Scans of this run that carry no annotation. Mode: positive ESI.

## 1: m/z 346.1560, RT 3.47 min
129.0693 61
167.0866 43
171.1214 47
187.0201 58
190.9930 65
192.0975 64
226.0713 40
252.9535 65
322.0237 62
344.2533 100

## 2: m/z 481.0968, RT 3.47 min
156.9769 79
195.9315 85
198.2113 74
245.3014 83
261.1090 100
339.1862 85
346.8791 72
405.6745 83
477.2526 75
479.2766 70

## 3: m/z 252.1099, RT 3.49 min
96.0811 27
123.1181 25
124.1161 26
125.0313 23
166.1572 100
167.1637 38
182.1503 25
192.0848 23
202.8814 24
208.1196 23

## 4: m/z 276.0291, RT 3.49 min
130.0656 87
139.0009 22
143.0732 21
156.0836 24
158.0555 56
176.0774 42
186.0559 37
188.0675 68
202.1082 25
216.1006 100

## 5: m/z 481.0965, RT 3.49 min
215.0996 67
225.0490 69
227.1798 82
248.8740 85
250.9884 60
256.2562 100
269.9330 71
334.1066 76
478.9497 80
479.2416 62

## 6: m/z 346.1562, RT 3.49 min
117.0684 10
128.0672 11
171.1162 12
197.1340 11
202.1648 9
242.0392 9
286.3079 12
302.2126 9
343.0457 12
344.2558 100

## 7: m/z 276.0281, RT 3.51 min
117.0037 27
130.0636 100
158.0601 58
163.8938 27
184.0778 23
186.0548 43
188.0694 47
189.0698 27
200.9864 26
216.1025 90

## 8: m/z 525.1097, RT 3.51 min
128.9584 82
204.1022 73
233.0822 96
298.0989 69
337.0121 85
368.3484 100
415.0073 87
437.0321 67
461.0399 85
470.7311 95

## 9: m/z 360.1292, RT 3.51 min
160.0489 100
163.9168 92
190.9709 71
235.0675 63
249.0560 96
263.1743 85
355.3630 83

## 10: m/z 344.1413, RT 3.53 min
114.0891 100
133.0951 41
145.0990 44
157.1004 53
185.1271 49
211.1451 47
218.0607 34
237.1605 37
326.2522 41
328.2625 39

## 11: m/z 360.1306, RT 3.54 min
130.9754 56
157.1015 58
180.0930 58
185.2387 52
224.1391 57
230.8844 70
258.1840 56
284.2403 62
342.2439 100
344.2519 60

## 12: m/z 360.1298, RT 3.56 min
108.9411 59
126.0839 65
181.1041 52
211.1423 51
241.1668 62
268.1701 81
298.2949 51
342.2167 54
342.2413 100
343.2498 96

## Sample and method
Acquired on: maXis
Material: 2-(2-Methoxy-phenyl)-5-oxo-tetrahydro-furan-3-carboyl-lupinine
Method: Bruker maXis qTOF, C18, positive ESI, data-dependent MS/MS
Run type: standard
Extract: methanol
Title: Pretwick Phytochemical Library (NIH)
Repository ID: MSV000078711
